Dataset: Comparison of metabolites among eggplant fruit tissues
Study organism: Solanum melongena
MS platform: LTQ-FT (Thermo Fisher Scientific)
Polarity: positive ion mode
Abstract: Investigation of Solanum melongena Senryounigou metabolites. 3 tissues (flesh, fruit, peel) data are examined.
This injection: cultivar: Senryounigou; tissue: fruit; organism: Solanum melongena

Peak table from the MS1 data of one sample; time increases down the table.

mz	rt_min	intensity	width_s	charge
559.353	25.19	8.3e2	137	-
1125.684	25.23	1.2e3	78	-
625.292	25.23	9.2e2	50	-
1123.775	25.23	6.5e2	13	-
377.022	25.23	5.8e2	24	-
551.354	25.28	1.8e3	21	-
610.299	25.28	1.1e3	151	-
405.453	25.28	8.0e2	27	-
198.185	25.32	1.0e3	72	-
469.341	25.32	7.3e2	56	-
1032.410	25.36	3.3e3	46	-
810.461	25.36	2.0e3	478	1
810.326	25.36	1.5e3	159	-
1140.704	25.36	9.4e2	113	-
610.269	25.41	7.9e2	19	-
784.476	25.46	2.6e3	11	-
376.019	25.46	2.4e3	35	-
1123.645	25.46	1.6e3	21	-
405.197	25.46	1.5e3	79	-
811.398	25.46	1.4e3	19	-
1101.825	25.46	9.5e2	68	-
1103.755	25.46	9.4e2	76	-
1015.425	25.46	7.5e2	41	-
810.484	25.46	7.3e2	48	-
1139.696	25.50	9.9e2	29	-
609.320	25.50	7.0e2	21	-
1119.905	25.50	4.8e2	19	-
378.016	25.55	2.1e3	21	-
783.463	25.55	1.2e3	48	-
1124.708	25.59	1.7e3	77	-
611.288	25.59	1.2e3	38	-
1102.641	25.59	9.8e2	16	-
608.273	25.59	7.9e2	27	-
391.287	25.63	1.4e3	51	-
1016.318	25.63	7.1e2	32	-
236.185	25.67	1.5e3	10	-
377.043	25.67	1.2e3	38	-
1123.735	25.67	9.9e2	37	-
1102.539	25.67	9.9e2	77	-
810.508	25.67	5.3e2	13	-
